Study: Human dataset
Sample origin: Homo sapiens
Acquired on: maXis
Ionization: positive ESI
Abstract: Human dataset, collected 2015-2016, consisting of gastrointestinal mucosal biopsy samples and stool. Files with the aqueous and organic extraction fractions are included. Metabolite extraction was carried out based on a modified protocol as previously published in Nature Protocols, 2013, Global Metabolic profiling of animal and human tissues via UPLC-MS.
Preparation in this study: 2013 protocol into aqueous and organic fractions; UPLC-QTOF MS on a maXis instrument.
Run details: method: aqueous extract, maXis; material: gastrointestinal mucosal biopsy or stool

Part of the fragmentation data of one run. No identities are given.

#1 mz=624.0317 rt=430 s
477.989 (Intensität 5) 540.005 (Intensität 14) 622.029 (Intensität 100)

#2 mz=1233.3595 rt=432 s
110.071 (Intensität 22) 120.082 (Intensität 75) 129.103 (Intensität 100) 136.075 (Intensität 51) 159.093 (Intensität 30)
173.129 (Intensität 19) 181.098 (Intensität 20) 183.155 (Intensität 25) 189.087 (Intensität 21) 201.123 (Intensität 23)
203.104 (Intensität 18) 213.086 (Intensität 23) 216.102 (Intensität 23) 219.111 (Intensität 24) 226.118 (Intensität 29)
226.156 (Intensität 26) 228.138 (Intensität 21) 244.093 (Intensität 24) 284.125 (Intensität 55) 298.175 (Intensität 22)
347.173 (Intensität 20) 406.217 (Intensität 19) 564.284 (Intensität 20) 571.178 (Intensität 19) 615.171 (Intensität 91)
616.174 (Intensität 78) 617.184 (Intensität 34) 656.595 (Intensität 30) 684.867 (Intensität 20) 713.136 (Intensität 22)
767.911 (Intensität 22) 813.760 (Intensität 20) 832.402 (Intensität 19) 912.820 (Intensität 24) 914.166 (Intensität 22)
1231.342 (Intensität 18)

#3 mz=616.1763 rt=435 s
498.149 (Intensität 3) 555.167 (Intensität 3) 557.163 (Intensität 42) 558.166 (Intensität 14) 559.169 (Intensität 3)
614.180 (Intensität 6) 616.177 (Intensität 100)

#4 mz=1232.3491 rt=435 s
71.930 (Intensität 8) 104.051 (Intensität 8) 110.070 (Intensität 13) 120.081 (Intensität 18) 129.102 (Intensität 26)
132.101 (Intensität 8) 136.075 (Intensität 27) 138.050 (Intensität 9) 141.104 (Intensität 8) 159.090 (Intensität 10)
196.114 (Intensität 8) 200.105 (Intensität 7) 207.119 (Intensität 7) 211.144 (Intensität 11) 212.103 (Intensität 8)
227.103 (Intensität 7) 240.097 (Intensität 8) 240.133 (Intensität 9) 245.076 (Intensität 8) 284.124 (Intensität 17)
366.138 (Intensität 9) 397.209 (Intensität 7) 405.219 (Intensität 8) 571.178 (Intensität 13) 613.169 (Intensität 7)
615.168 (Intensität 100) 616.172 (Intensität 61) 617.173 (Intensität 23) 649.849 (Intensität 9) 656.331 (Intensität 11)
685.374 (Intensität 8) 730.882 (Intensität 8) 743.711 (Intensität 7) 817.696 (Intensität 7) 912.834 (Intensität 7)
1232.353 (Intensität 36)

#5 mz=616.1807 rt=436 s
498.153 (Intensität 4) 555.170 (Intensität 4) 557.167 (Intensität 41) 558.170 (Intensität 16) 559.171 (Intensität 3)
614.185 (Intensität 6) 616.181 (Intensität 100)

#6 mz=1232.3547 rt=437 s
120.082 (Intensität 14) 129.102 (Intensität 11) 136.078 (Intensität 5) 138.055 (Intensität 5) 159.092 (Intensität 4)
183.149 (Intensität 6) 203.105 (Intensität 4) 226.130 (Intensität 4) 284.122 (Intensität 4) 366.141 (Intensität 5)
555.149 (Intensität 5) 569.184 (Intensität 6) 571.180 (Intensität 24) 572.182 (Intensität 7) 597.165 (Intensität 6)
613.172 (Intensität 7) 614.179 (Intensität 5) 615.172 (Intensität 100) 616.176 (Intensität 66) 617.182 (Intensität 23)
618.186 (Intensität 7) 1229.365 (Intensität 6) 1232.356 (Intensität 21)

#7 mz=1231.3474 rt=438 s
110.073 (Intensität 6) 129.102 (Intensität 10) 136.075 (Intensität 5) 204.085 (Intensität 7) 219.112 (Intensität 4)
249.121 (Intensität 4) 284.124 (Intensität 4) 498.147 (Intensität 4) 571.177 (Intensität 29) 572.185 (Intensität 12)
613.167 (Intensität 7) 615.168 (Intensität 100) 616.173 (Intensität 59) 617.176 (Intensität 18) 618.178 (Intensität 5)
1229.343 (Intensität 5) 1231.347 (Intensität 34)

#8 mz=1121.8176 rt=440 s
120.080 (Intensität 76) 129.101 (Intensität 48) 136.075 (Intensität 76) 157.133 (Intensität 23) 173.072 (Intensität 21)
183.148 (Intensität 64) 185.127 (Intensität 23) 204.132 (Intensität 52) 211.142 (Intensität 29) 217.062 (Intensität 26)
242.148 (Intensität 27) 244.091 (Intensität 40) 284.194 (Intensität 32) 286.121 (Intensität 24) 313.184 (Intensität 22)
314.115 (Intensität 54) 315.127 (Intensität 56) 317.214 (Intensität 26) 326.168 (Intensität 100) 327.171 (Intensität 21)
428.209 (Intensität 26) 429.176 (Intensität 26) 454.225 (Intensität 47) 478.188 (Intensität 21) 525.262 (Intensität 43)
591.270 (Intensität 23) 631.336 (Intensität 36) 741.318 (Intensität 25) 794.397 (Intensität 75) 795.402 (Intensität 36)
907.480 (Intensität 56) 908.485 (Intensität 33) 1020.566 (Intensität 45) 1021.571 (Intensität 25) 1091.603 (Intensität 33)
1092.602 (Intensität 26)

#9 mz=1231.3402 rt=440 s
120.080 (Intensität 6) 129.101 (Intensität 8) 136.073 (Intensität 5) 284.119 (Intensität 5) 498.145 (Intensität 10)
571.174 (Intensität 23) 572.179 (Intensität 8) 597.152 (Intensität 6) 613.170 (Intensität 8) 614.169 (Intensität 5)
615.163 (Intensität 100) 616.168 (Intensität 59) 617.174 (Intensität 21) 1229.338 (Intensität 5) 1231.340 (Intensität 37)

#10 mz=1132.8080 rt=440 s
110.069 (Intensität 16) 120.079 (Intensität 37) 129.102 (Intensität 33) 136.075 (Intensität 20) 137.079 (Intensität 14)
171.113 (Intensität 13) 183.147 (Intensität 19) 204.133 (Intensität 23) 211.141 (Intensität 12) 217.060 (Intensität 20)
221.126 (Intensität 16) 239.102 (Intensität 13) 244.092 (Intensität 17) 284.195 (Intensität 12) 314.113 (Intensität 21)
315.127 (Intensität 26) 317.215 (Intensität 12) 326.169 (Intensität 36) 327.171 (Intensität 12) 429.178 (Intensität 13)
454.226 (Intensität 23) 525.262 (Intensität 17) 526.271 (Intensität 13) 557.237 (Intensität 13) 616.172 (Intensität 100)
617.173 (Intensität 32) 631.334 (Intensität 24) 741.320 (Intensität 13) 741.365 (Intensität 11) 794.399 (Intensität 30)
795.396 (Intensität 17) 907.483 (Intensität 23) 1020.557 (Intensität 22) 1021.561 (Intensität 13) 1091.609 (Intensität 24)
1092.607 (Intensität 12)

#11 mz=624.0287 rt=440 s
477.985 (Intensität 6) 540.003 (Intensität 13) 558.013 (Intensität 5) 622.026 (Intensität 100)

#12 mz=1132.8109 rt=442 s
120.080 (Intensität 58) 129.103 (Intensität 25) 136.075 (Intensität 34) 159.090 (Intensität 21) 171.110 (Intensität 17)
183.149 (Intensität 33) 204.133 (Intensität 61) 211.144 (Intensität 21) 217.062 (Intensität 26) 244.091 (Intensität 26)
278.114 (Intensität 17) 284.195 (Intensität 16) 313.185 (Intensität 18) 314.115 (Intensität 41) 315.129 (Intensität 40)
326.171 (Intensität 46) 355.236 (Intensität 21) 388.254 (Intensität 18) 428.213 (Intensität 20) 429.178 (Intensität 28)
454.229 (Intensität 26) 461.279 (Intensität 15) 525.265 (Intensität 35) 542.223 (Intensität 15) 591.275 (Intensität 19)
616.174 (Intensität 100) 617.176 (Intensität 66) 631.341 (Intensität 40) 794.402 (Intensität 61) 795.405 (Intensität 38)
817.441 (Intensität 18) 907.487 (Intensität 44) 908.490 (Intensität 20) 1020.572 (Intensität 36) 1021.577 (Intensität 24)
1091.614 (Intensität 45)

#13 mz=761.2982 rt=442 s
102.054 (Intensität 18) 110.071 (Intensität 38) 120.082 (Intensität 48) 129.068 (Intensität 22) 129.102 (Intensität 56)
130.063 (Intensität 18) 136.075 (Intensität 35) 143.083 (Intensität 15) 143.117 (Intensität 17) 159.090 (Intensität 56)
167.084 (Intensität 19) 169.097 (Intensität 14) 169.132 (Intensität 15) 171.111 (Intensität 17) 181.064 (Intensität 15)
187.089 (Intensität 17) 196.109 (Intensität 13) 198.127 (Intensität 19) 200.135 (Intensität 29) 201.124 (Intensität 19)
212.104 (Intensität 15) 213.086 (Intensität 23) 226.121 (Intensität 22) 227.114 (Intensität 22) 247.142 (Intensität 16)
286.128 (Intensität 16) 299.139 (Intensität 100) 300.139 (Intensität 27) 417.725 (Intensität 14) 438.238 (Intensität 15)
455.221 (Intensität 13) 471.241 (Intensität 13) 475.167 (Intensität 60) 557.164 (Intensität 15) 616.176 (Intensität 28)
617.176 (Intensität 17)

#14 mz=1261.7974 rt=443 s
120.080 (Intensität 32) 129.102 (Intensität 25) 136.076 (Intensität 35) 183.149 (Intensität 29) 204.134 (Intensität 56)
211.144 (Intensität 24) 221.129 (Intensität 19) 244.092 (Intensität 18) 314.116 (Intensität 56) 315.127 (Intensität 35)
317.217 (Intensität 22) 326.170 (Intensität 100) 327.171 (Intensität 19) 343.196 (Intensität 19) 388.255 (Intensität 26)
426.267 (Intensität 22) 429.180 (Intensität 19) 454.230 (Intensität 37) 517.295 (Intensität 18) 525.266 (Intensität 34)
542.225 (Intensität 20) 591.278 (Intensität 21) 616.174 (Intensität 39) 617.177 (Intensität 19) 631.337 (Intensität 38)
670.286 (Intensität 18) 741.321 (Intensität 43) 742.327 (Intensität 17) 794.405 (Intensität 74) 795.406 (Intensität 35)
907.487 (Intensität 57) 908.492 (Intensität 26) 1020.569 (Intensität 46) 1021.574 (Intensität 24) 1091.608 (Intensität 37)
1092.611 (Intensität 22)

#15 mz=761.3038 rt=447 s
110.070 (Intensität 44) 116.072 (Intensität 17) 120.080 (Intensität 69) 129.101 (Intensität 100) 130.066 (Intensität 16)
132.077 (Intensität 19) 136.075 (Intensität 58) 137.080 (Intensität 27) 143.116 (Intensität 47) 155.080 (Intensität 23)
159.088 (Intensität 35) 168.102 (Intensität 17) 169.065 (Intensität 17) 170.059 (Intensität 17) 171.114 (Intensität 29)
183.149 (Intensität 34) 193.103 (Intensität 21) 199.106 (Intensität 22) 200.137 (Intensität 27) 201.119 (Intensität 29)
207.110 (Intensität 26) 209.092 (Intensität 17) 211.143 (Intensität 19) 213.087 (Intensität 45) 226.120 (Intensität 17)
233.166 (Intensität 17) 241.134 (Intensität 26) 251.150 (Intensität 17) 284.121 (Intensität 20) 299.136 (Intensität 59)
299.172 (Intensität 17) 300.151 (Intensität 22) 357.173 (Intensität 20) 475.170 (Intensität 79) 476.173 (Intensität 20)
652.818 (Intensität 17)

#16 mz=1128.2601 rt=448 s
110.071 (Intensität 33) 120.080 (Intensität 100) 129.102 (Intensität 71) 136.073 (Intensität 60) 138.053 (Intensität 41)
141.102 (Intensität 22) 159.093 (Intensität 22) 168.063 (Intensität 27) 169.095 (Intensität 29) 171.114 (Intensität 23)
183.150 (Intensität 40) 186.076 (Intensität 24) 200.137 (Intensität 26) 201.123 (Intensität 30) 204.084 (Intensität 45)
204.130 (Intensität 39) 211.142 (Intensität 26) 227.102 (Intensität 25) 233.165 (Intensität 29) 239.149 (Intensität 23)
245.123 (Intensität 27) 261.125 (Intensität 23) 280.126 (Intensität 25) 284.196 (Intensität 36) 285.130 (Intensität 23)
317.216 (Intensität 24) 331.155 (Intensität 29) 343.195 (Intensität 34) 366.141 (Intensität 23) 526.269 (Intensität 23)
572.299 (Intensität 23) 616.174 (Intensität 92) 617.177 (Intensität 28) 649.326 (Intensität 29) 656.367 (Intensität 33)
724.397 (Intensität 25)

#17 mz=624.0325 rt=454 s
393.971 (Intensität 4) 477.988 (Intensität 6) 540.005 (Intensität 15) 558.016 (Intensität 5) 622.030 (Intensität 100)

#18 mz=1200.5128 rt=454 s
110.071 (Intensität 83) 120.080 (Intensität 89) 129.104 (Intensität 100) 136.076 (Intensität 82) 138.054 (Intensität 41)
159.089 (Intensität 57) 167.079 (Intensität 44) 168.066 (Intensität 31) 171.114 (Intensität 42) 173.128 (Intensität 36)
181.099 (Intensität 31) 183.146 (Intensität 24) 199.106 (Intensität 32) 200.141 (Intensität 28) 204.086 (Intensität 24)
226.119 (Intensität 34) 226.153 (Intensität 26) 230.122 (Intensität 25) 242.149 (Intensität 24) 245.131 (Intensität 27)
258.107 (Intensität 30) 274.098 (Intensität 36) 284.123 (Intensität 39) 328.132 (Intensität 26) 344.153 (Intensität 24)
366.136 (Intensität 35) 385.214 (Intensität 27) 417.207 (Intensität 33) 434.706 (Intensität 34) 498.734 (Intensität 24)
553.294 (Intensität 30) 555.298 (Intensität 25) 616.175 (Intensität 44) 617.182 (Intensität 46) 649.590 (Intensität 24)
673.348 (Intensität 25)

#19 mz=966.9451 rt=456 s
103.057 (Intensität 25) 110.071 (Intensität 53) 119.049 (Intensität 38) 120.081 (Intensität 71) 129.102 (Intensität 100)
130.066 (Intensität 29) 136.076 (Intensität 93) 138.054 (Intensität 24) 157.110 (Intensität 24) 159.092 (Intensität 58)
173.128 (Intensität 41) 183.078 (Intensität 24) 183.149 (Intensität 54) 185.131 (Intensität 44) 187.068 (Intensität 27)
197.125 (Intensität 32) 198.133 (Intensität 28) 199.071 (Intensität 29) 201.068 (Intensität 36) 201.118 (Intensität 37)
203.126 (Intensität 27) 213.084 (Intensität 27) 213.163 (Intensität 27) 235.116 (Intensität 24) 241.076 (Intensität 26)
258.150 (Intensität 38) 260.157 (Intensität 25) 284.119 (Intensität 26) 298.100 (Intensität 27) 314.189 (Intensität 25)
339.177 (Intensität 24) 377.131 (Intensität 30) 414.226 (Intensität 39) 444.224 (Intensität 29) 616.177 (Intensität 29)
813.013 (Intensität 25)

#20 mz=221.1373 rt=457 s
59.083 (Intensität 6) 95.079 (Intensität 5) 114.952 (Intensität 4) 115.063 (Intensität 5) 119.900 (Intensität 5)
121.029 (Intensität 24) 124.992 (Intensität 4) 140.959 (Intensität 4) 149.023 (Intensität 100) 150.009 (Intensität 5)
150.030 (Intensität 5) 151.165 (Intensität 4) 156.896 (Intensität 5) 169.030 (Intensität 4) 182.943 (Intensität 4)
190.998 (Intensität 6) 192.003 (Intensität 5) 192.916 (Intensität 6) 209.007 (Intensität 11)

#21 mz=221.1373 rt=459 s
60.002 (Intensität 6) 93.036 (Intensität 5) 97.989 (Intensität 7) 101.950 (Intensität 5) 112.983 (Intensität 6)
113.904 (Intensität 4) 118.035 (Intensität 5) 119.046 (Intensität 5) 121.028 (Intensität 28) 122.876 (Intensität 4)
129.076 (Intensität 7) 130.962 (Intensität 6) 133.012 (Intensität 5) 137.166 (Intensität 7) 137.932 (Intensität 6)
139.049 (Intensität 6) 139.918 (Intensität 7) 140.907 (Intensität 8) 141.919 (Intensität 4) 142.998 (Intensität 6)
149.023 (Intensität 100) 150.030 (Intensität 6) 155.931 (Intensität 5) 157.100 (Intensität 4) 161.058 (Intensität 6)
168.917 (Intensität 4) 174.906 (Intensität 7) 174.990 (Intensität 4) 179.880 (Intensität 8) 196.929 (Intensität 5)
207.898 (Intensität 5) 209.010 (Intensität 10) 213.867 (Intensität 8) 217.085 (Intensität 6) 219.107 (Intensität 5)

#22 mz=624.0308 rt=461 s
477.988 (Intensität 5) 540.005 (Intensität 12) 558.016 (Intensität 5) 622.029 (Intensität 100)

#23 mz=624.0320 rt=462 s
477.989 (Intensität 5) 540.005 (Intensität 13) 558.016 (Intensität 4) 622.030 (Intensität 100)

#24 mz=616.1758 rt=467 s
498.149 (Intensität 4) 499.148 (Intensität 2) 543.143 (Intensität 2) 556.172 (Intensität 3) 557.163 (Intensität 40)
558.165 (Intensität 22) 559.169 (Intensität 4) 614.181 (Intensität 10) 616.176 (Intensität 100)

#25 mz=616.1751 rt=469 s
133.087 (Intensität 2) 498.151 (Intensität 6) 499.156 (Intensität 2) 543.147 (Intensität 2) 555.165 (Intensität 4)
556.176 (Intensität 2) 557.163 (Intensität 41) 558.166 (Intensität 17) 559.165 (Intensität 3) 614.178 (Intensität 11)
616.176 (Intensität 100)

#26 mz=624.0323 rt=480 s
393.969 (Intensität 4) 477.987 (Intensität 5) 540.005 (Intensität 13) 558.014 (Intensität 6) 622.029 (Intensität 100)

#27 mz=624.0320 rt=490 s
477.989 (Intensität 4) 540.006 (Intensität 13) 622.029 (Intensität 100)

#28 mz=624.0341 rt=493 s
393.969 (Intensität 4) 477.988 (Intensität 6) 540.005 (Intensität 12) 622.029 (Intensität 100)

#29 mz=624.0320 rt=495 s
477.988 (Intensität 6) 540.005 (Intensität 13) 558.016 (Intensität 4) 622.029 (Intensität 100)

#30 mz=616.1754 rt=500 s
124.080 (Intensität 12) 133.083 (Intensität 7) 166.094 (Intensität 4) 188.103 (Intensität 4) 195.090 (Intensität 4)
231.053 (Intensität 4) 249.102 (Intensität 4) 291.179 (Intensität 4) 308.075 (Intensität 4) 308.924 (Intensität 5)
337.280 (Intensität 4) 365.158 (Intensität 4) 376.742 (Intensität 4) 382.801 (Intensität 4) 402.099 (Intensität 4)
404.070 (Intensität 5) 409.860 (Intensität 5) 415.964 (Intensität 4) 417.290 (Intensität 4) 423.195 (Intensität 4)
453.882 (Intensität 4) 475.985 (Intensität 5) 477.993 (Intensität 5) 498.151 (Intensität 8) 508.128 (Intensität 5)
515.232 (Intensität 4) 540.003 (Intensität 4) 540.911 (Intensität 4) 550.387 (Intensität 4) 555.163 (Intensität 7)
557.164 (Intensität 35) 557.255 (Intensität 4) 558.166 (Intensität 20) 559.163 (Intensität 4) 614.180 (Intensität 10)
616.175 (Intensität 100)
